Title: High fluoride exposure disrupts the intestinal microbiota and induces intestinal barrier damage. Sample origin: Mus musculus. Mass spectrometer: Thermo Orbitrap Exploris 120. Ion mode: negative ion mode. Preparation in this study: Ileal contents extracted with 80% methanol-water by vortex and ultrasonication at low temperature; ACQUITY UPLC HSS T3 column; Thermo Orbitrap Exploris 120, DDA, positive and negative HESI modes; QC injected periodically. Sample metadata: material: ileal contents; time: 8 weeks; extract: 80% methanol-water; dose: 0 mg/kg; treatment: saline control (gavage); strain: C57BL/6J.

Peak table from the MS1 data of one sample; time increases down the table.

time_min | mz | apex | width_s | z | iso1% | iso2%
1.12 | 412.0599 | 7.3e5 | 5 | 1 | 30 | -
1.12 | 263.0769 | 6.2e5 | 3 | - | - | -
1.12 | 267.9853 | 4.6e5 | 5 | - | - | -
1.13 | 428.0371 | 1.5e6 | 3 | 1 | 19 | 9
1.13 | 265.9883 | 1.3e6 | 5 | - | - | -
1.13 | 576.2817 | 1.0e6 | 3 | 1 | 30 | -
1.13 | 174.0768 | 7.0e5 | 3 | - | - | -
1.13 | 284.0250 | 6.5e5 | 6 | - | - | -
1.13 | 113.9364 | 6.1e5 | 10 | - | - | -
1.13 | 215.1033 | 5.9e5 | 3 | - | - | -
1.13 | 252.0544 | 5.8e5 | 4 | - | - | -
1.13 | 269.9742 | 4.7e5 | 11 | - | - | -
1.13 | 274.0218 | 4.6e5 | 6 | - | - | -
1.13 | 255.9595 | 4.5e5 | 4 | - | - | -
1.13 | 205.0713 | 1.1e6 | 6 | 1 | 10 | -
1.13 | 280.9650 | 1.1e6 | 7 | - | - | -
1.13 | 207.0771 | 4.9e5 | 3 | - | - | -
1.13 | 201.1240 | 4.7e5 | 3 | - | - | -
1.14 | 230.1142 | 3.8e6 | 3 | 1 | 11 | 7
1.14 | 235.0719 | 1.2e6 | 3 | 1 | 13 | -
1.14 | 248.0229 | 9.3e5 | 8 | - | - | -
1.14 | 411.0851 | 4.8e5 | 5 | 1 | 25 | -
1.14 | 449.1402 | 4.8e5 | 3 | - | - | -
1.14 | 420.1977 | 4.5e5 | 3 | 1 | 21 | -
1.14 | 125.0354 | 1.8e6 | 3 | - | - | -
1.14 | 213.0262 | 6.4e5 | 3 | - | - | -
1.14 | 360.0978 | 5.9e5 | 6 | - | - | -
1.14 | 181.0000 | 5.5e5 | 3 | - | - | -
1.14 | 215.0324 | 4.6e5 | 5 | - | - | -
1.15 | 303.0495 | 3.2e6 | 3 | 1 | 11 | 34
1.15 | 406.1034 | 1.1e6 | 5 | - | - | -
1.15 | 281.9739 | 4.6e5 | 8 | - | - | -
1.15 | 325.1068 | 1.6e6 | 4 | 1 | 13 | -
1.15 | 381.0171 | 1.2e6 | 3 | 1 | 11 | 8
1.15 | 330.0681 | 8.7e5 | 3 | - | - | -
1.15 | 313.0783 | 7.2e5 | 3 | - | - | -
1.15 | 186.0768 | 5.0e5 | 5 | - | - | -
1.16 | 279.9950 | 2.2e6 | 6 | 1 | 9 | 8
1.16 | 365.0399 | 8.2e5 | 3 | - | - | -
1.16 | 287.9648 | 6.8e5 | 11 | 1 | 14 | -
1.16 | 147.0660 | 4.7e5 | 5 | - | - | -
1.18 | 259.0931 | 1.1e6 | 3 | 1 | 12 | -
1.18 | 286.9730 | 5.0e5 | 11 | 1 | 24 | 18
1.19 | 297.9508 | 6.6e5 | 8 | - | - | -
1.20 | 181.0364 | 1.0e6 | 3 | 1 | 6 | -
1.22 | 219.0771 | 1.3e6 | 4 | 1 | 12 | -
1.22 | 75.0086 | 1.3e6 | 3 | - | - | -
1.26 | 660.7274 | 6.4e5 | 6 | 2 | 58 | -
1.27 | 111.0198 | 1.0e6 | 3 | - | - | -
1.27 | 114.9328 | 1.2e6 | 2 | - | - | -
1.28 | 75.0086 | 1.3e6 | 3 | - | - | -
1.28 | 117.0191 | 1.0e6 | 3 | - | - | -
1.31 | 114.9328 | 1.1e6 | 11 | - | - | -
1.31 | 340.1506 | 7.0e5 | 7 | 1 | 17 | -
1.31 | 212.0053 | 4.9e5 | 12 | - | - | -
1.32 | 75.0086 | 1.4e6 | 3 | - | - | -
1.33 | 237.0875 | 1.4e6 | 6 | 1 | 13 | -
1.33 | 196.8845 | 4.7e5 | 34 | - | - | -
1.36 | 88.9879 | 1.3e6 | 20 | - | - | -
1.36 | 293.0541 | 1.0e6 | 5 | 1 | 11 | 33
1.36 | 514.2838 | 6.1e5 | 4 | 1 | 27 | -
1.36 | 257.0775 | 2.0e6 | 5 | 1 | 12 | 2
1.36 | 75.0086 | 1.3e6 | 3 | - | - | -
1.36 | 303.0828 | 1.1e6 | 5 | 1 | 12 | -
1.36 | 320.0729 | 6.4e5 | 5 | - | - | -
1.38 | 288.0542 | 4.5e5 | 6 | 1 | 12 | -
1.39 | 296.0995 | 1.6e6 | 6 | - | - | -
1.41 | 75.0086 | 1.3e6 | 4 | - | - | -
1.41 | 212.8617 | 5.8e5 | 34 | - | - | -
1.42 | 302.1352 | 1.3e6 | 5 | - | - | -
1.43 | 75.0087 | 1.3e6 | 2 | - | - | -
1.44 | 88.9879 | 1.2e6 | 2 | - | - | -
1.45 | 280.1046 | 5.3e5 | 6 | 1 | 8 | -
1.46 | 281.0886 | 2.0e6 | 7 | - | - | -
1.48 | 197.8076 | 1.7e6 | 9 | 1 | 3 | 47
1.48 | 195.8106 | 1.3e6 | 9 | - | - | -
1.53 | 88.9879 | 1.4e6 | 1 | - | - | -
1.53 | 114.9328 | 7.9e5 | 24 | - | - | -
1.53 | 345.0381 | 1.0e6 | 5 | 1 | 14 | -
1.54 | 359.0579 | 5.5e5 | 5 | 1 | 13 | 9
1.54 | 491.2350 | 9.1e5 | 4 | 1 | 28 | 5
1.55 | 343.0806 | 9.7e5 | 4 | 1 | 11 | -
1.55 | 198.9360 | 6.9e5 | 33 | - | - | -
1.55 | 207.9308 | 5.3e5 | 34 | - | - | -
1.55 | 128.0350 | 5.6e5 | 10 | - | - | -
1.56 | 87.0086 | 1.6e6 | 18 | - | - | -
1.56 | 235.9257 | 1.4e6 | 33 | - | - | -
1.60 | 487.2035 | 5.4e5 | 4 | - | - | -
1.61 | 192.8938 | 9.2e5 | 27 | - | - | -
1.62 | 405.9175 | 9.0e5 | 9 | - | - | -
1.62 | 355.0266 | 1.2e6 | 7 | 1 | 13 | 14
1.62 | 519.1488 | 7.4e5 | 7 | 1 | 26 | -
1.63 | 339.0491 | 1.4e6 | 6 | 1 | 13 | 7
1.63 | 87.0086 | 1.6e6 | 4 | - | - | -
1.63 | 202.0717 | 1.3e6 | 7 | 1 | 10 | -
1.63 | 519.1755 | 8.8e5 | 5 | 1 | 32 | -
1.64 | 280.0597 | 8.1e5 | 7 | 1 | 14 | -
1.64 | 375.0523 | 5.5e5 | 5 | - | - | -
1.64 | 235.0818 | 1.8e6 | 6 | 1 | 13 | -
1.64 | 162.8387 | 1.7e6 | 29 | - | - | -
1.64 | 386.0043 | 1.0e6 | 8 | - | - | -
1.64 | 341.0067 | 9.7e5 | 7 | - | - | -
1.64 | 387.0122 | 9.5e5 | 8 | - | - | -
1.64 | 377.0102 | 5.9e5 | 5 | 1 | 18 | -
1.64 | 329.0982 | 5.3e5 | 8 | - | - | -
1.64 | 402.9266 | 4.6e5 | 8 | - | - | -
1.64 | 430.1821 | 1.1e6 | 5 | 1 | 27 | -
1.64 | 222.0402 | 4.9e5 | 5 | - | - | -
1.65 | 160.8417 | 1.8e6 | 29 | - | - | -
1.65 | 331.1139 | 7.1e5 | 8 | - | - | -
1.65 | 477.1716 | 4.6e5 | 5 | 1 | 21 | -
1.65 | 401.9236 | 3.4e6 | 8 | - | - | -
1.65 | 164.8358 | 6.0e5 | 29 | - | - | -
1.65 | 267.0730 | 5.2e5 | 11 | - | - | -
1.66 | 197.8075 | 3.3e6 | 10 | 1 | 2 | 43
1.66 | 403.9205 | 3.1e6 | 8 | 1 | 14 | -
1.66 | 195.8105 | 2.3e6 | 10 | 1 | 4 | -
1.66 | 88.9878 | 2.0e6 | 13 | - | - | -
1.66 | 87.0086 | 1.7e6 | 5 | - | - | -
1.67 | 75.0086 | 1.6e6 | 12 | - | - | -
1.67 | 365.9468 | 1.1e6 | 10 | - | - | -
1.68 | 367.9439 | 6.4e5 | 10 | - | - | -
1.69 | 190.9281 | 3.1e6 | 30 | 1 | 3 | -
1.70 | 375.9758 | 4.7e5 | 10 | - | - | -
1.70 | 146.9383 | 1.4e6 | 31 | - | - | -
1.71 | 189.8577 | 1.7e6 | 24 | 1 | 3 | 19
1.72 | 214.8796 | 6.4e5 | 5 | - | - | -
1.72 | 205.8394 | 4.7e5 | 4 | - | - | -
1.72 | 187.8606 | 2.7e6 | 24 | - | - | -
1.75 | 75.0086 | 1.4e6 | 4 | - | - | -
1.76 | 89.0242 | 3.8e6 | 6 | - | - | -
1.76 | 87.0086 | 1.6e6 | 5 | - | - | -
1.77 | 278.0626 | 1.9e6 | 5 | - | - | -
1.77 | 280.0596 | 6.0e5 | 5 | - | - | -
1.77 | 311.0046 | 6.5e5 | 13 | - | - | -
1.78 | 274.0927 | 7.1e5 | 5 | - | - | -
1.79 | 406.1610 | 3.5e6 | 4 | 1 | 22 | 5
1.79 | 430.0777 | 2.3e6 | 7 | 1 | 29 | 7
1.79 | 279.9949 | 7.0e5 | 9 | - | - | -
1.79 | 549.1510 | 4.7e5 | 5 | - | - | -
1.80 | 712.2188 | 1.9e6 | 5 | 1 | 44 | -
1.80 | 593.1456 | 1.6e6 | 7 | 1 | 35 | 9
1.80 | 427.0792 | 6.6e5 | 6 | 1 | 24 | -
1.80 | 419.0456 | 3.0e6 | 6 | 1 | 21 | 29
1.80 | 75.0086 | 1.5e6 | 2 | - | - | -
1.80 | 333.1118 | 1.3e6 | 7 | 1 | 18 | -
1.80 | 496.0057 | 1.1e6 | 8 | 1 | 26 | -
1.80 | 235.0720 | 6.2e5 | 6 | 1 | 16 | 7
1.80 | 437.0823 | 6.0e5 | 7 | - | - | -
1.80 | 497.0622 | 4.5e5 | 9 | - | - | -
1.81 | 232.0587 | 5.8e5 | 8 | 1 | 15 | -
1.81 | 583.1167 | 4.7e5 | 7 | - | - | -
1.81 | 299.9725 | 2.4e6 | 9 | - | - | -
1.81 | 548.1477 | 1.5e6 | 5 | - | - | -
1.81 | 253.0283 | 7.2e5 | 5 | - | - | -
1.82 | 229.1189 | 2.2e6 | 7 | - | - | -
1.82 | 291.9408 | 1.7e6 | 9 | - | - | -
1.82 | 217.1189 | 1.1e6 | 4 | 1 | 11 | -
1.82 | 115.0398 | 1.0e6 | 4 | - | - | -
1.82 | 813.1512 | 4.6e5 | 7 | - | - | -
1.82 | 87.0086 | 1.6e6 | 2 | - | - | -
1.82 | 301.9695 | 7.8e5 | 8 | - | - | -
1.82 | 428.0665 | 5.4e5 | 9 | - | - | -
1.83 | 289.9438 | 2.7e6 | 9 | - | - | -
1.83 | 474.0722 | 1.0e6 | 9 | - | - | -
1.83 | 318.0091 | 6.1e5 | 11 | - | - | -
1.83 | 215.0324 | 4.7e5 | 8 | - | - | -
1.85 | 227.9967 | 4.5e5 | 17 | 1 | 12 | -
1.87 | 115.0398 | 1.9e6 | 3 | 1 | 6 | -
1.88 | 89.0242 | 3.7e6 | 1 | - | - | -
1.89 | 271.0753 | 1.7e6 | 7 | 1 | 12 | -
1.89 | 115.0398 | 1.9e6 | 3 | - | - | -
1.90 | 75.0086 | 1.4e6 | 10 | - | - | -
1.92 | 112.9370 | 3.6e6 | 1 | - | - | -
1.92 | 88.9879 | 1.5e6 | 4 | - | - | -
1.93 | 89.0242 | 3.6e6 | 8 | - | - | -
1.93 | 87.0086 | 1.7e6 | 79 | - | - | -
1.99 | 75.0086 | 1.4e6 | 8 | - | - | -
2.00 | 164.8358 | 5.2e5 | 71 | - | - | -
2.01 | 112.9370 | 2.9e6 | 1 | - | - | -
2.02 | 88.9879 | 1.1e6 | 2 | - | - | -
2.02 | 160.8417 | 1.6e6 | 71 | - | - | -
2.04 | 162.8387 | 1.6e6 | 71 | - | - | -
2.07 | 146.9383 | 1.4e6 | 12 | - | - | -
2.10 | 88.9879 | 1.4e6 | 7 | - | - | -
2.13 | 112.9370 | 2.1e6 | 1 | - | - | -
2.14 | 112.9370 | 2.1e6 | 4 | - | - | -
2.20 | 75.0086 | 1.4e6 | 12 | - | - | -
2.22 | 112.9370 | 1.8e6 | 3 | - | - | -
2.22 | 88.9879 | 1.1e6 | 5 | - | - | -
2.23 | 207.9308 | 5.4e5 | 72 | - | - | -
2.26 | 318.0275 | 5.2e5 | 7 | - | - | -
2.27 | 343.9751 | 5.2e5 | 7 | 1 | 13 | -
2.28 | 89.0242 | 3.4e6 | 5 | - | - | -
2.29 | 190.9280 | 3.2e6 | 62 | - | - | -
2.31 | 187.8607 | 3.4e6 | 56 | - | - | -
2.31 | 189.8577 | 2.2e6 | 56 | - | - | -
2.33 | 88.9879 | 1.1e6 | 1 | - | - | -
2.34 | 146.9383 | 1.5e6 | 49 | - | - | -
2.35 | 89.0242 | 3.3e6 | 4 | - | - | -
